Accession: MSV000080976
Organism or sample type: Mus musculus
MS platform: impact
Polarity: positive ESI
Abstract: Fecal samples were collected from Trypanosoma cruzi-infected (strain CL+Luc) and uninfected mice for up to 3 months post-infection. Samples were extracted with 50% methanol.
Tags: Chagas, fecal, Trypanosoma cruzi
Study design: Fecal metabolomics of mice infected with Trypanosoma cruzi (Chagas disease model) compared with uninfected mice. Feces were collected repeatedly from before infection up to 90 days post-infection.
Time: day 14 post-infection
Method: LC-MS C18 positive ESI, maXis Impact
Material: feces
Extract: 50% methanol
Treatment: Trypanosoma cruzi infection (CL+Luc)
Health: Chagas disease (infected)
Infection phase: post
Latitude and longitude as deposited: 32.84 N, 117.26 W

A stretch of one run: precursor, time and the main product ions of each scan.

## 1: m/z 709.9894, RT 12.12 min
ms2 = [(108.0909,78),(226.9539,66),(351.2246,69),(380.2477,77),(380.7479,62),(409.2698,93),(409.7781,62),(410.2584,73),(417.2681,63),(431.2739,87),(438.2928,107),(473.9736,75),(496.3384,97),(496.8412,90),(497.3244,96),(505.3359,137),(513.6881,78),(525.3558,119),(525.8616,96),(533.3391,64),(554.3613,81),(554.8744,113),(576.4008,69),(583.3870,123),(583.8985,95),(612.4127,116),(613.4106,65),(621.4189,71),(641.4445,75),(695.4835,63),(706.4756,115),(706.9679,125),(707.2101,88),(707.4811,219),(707.7300,139),(709.9870,999)]

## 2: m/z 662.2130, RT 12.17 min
ms2 = [(87.0507,468),(117.0948,421),(226.9565,999),(320.8624,350),(352.8345,455),(373.2296,337),(380.2513,480),(380.7475,375),(402.2646,468),(409.2644,623),(431.2787,666),(433.2809,337),(438.2915,375),(438.7943,329),(447.2950,813),(460.3078,451),(467.3053,708),(489.3266,485),(490.3161,430),(496.3322,771),(548.3663,396),(554.3813,480),(576.3921,569),(577.3730,358),(583.8934,379),(621.4236,501),(634.9377,421),(635.4211,329)]

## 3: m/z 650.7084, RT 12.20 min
ms2 = [(107.9710,210),(117.0940,258),(186.1266,232),(243.9477,205),(351.2344,234),(371.2472,232),(409.2732,352),(422.8282,234),(435.2876,226),(438.2931,496),(447.2940,365),(449.2794,208),(467.3145,373),(467.8193,240),(496.8344,242),(497.3278,229),(525.3608,541),(525.8527,421),(554.3764,229),(554.8799,269),(555.3602,205),(612.4203,354),(612.9213,384),(613.4042,232),(621.4150,205),(641.4487,226),(643.4399,205),(647.4376,999),(647.7609,488),(648.0916,232),(648.4343,994),(648.9330,298)]

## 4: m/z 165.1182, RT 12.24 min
ms2 = [(66.0409,69),(83.0678,104),(107.0657,999),(108.0697,55),(124.0919,866),(125.0927,73),(148.0909,180)]

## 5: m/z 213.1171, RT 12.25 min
ms2 = [(133.0793,24),(145.0766,27),(146.0891,36),(172.0911,39),(173.0993,102),(198.0913,33),(213.1176,999)]
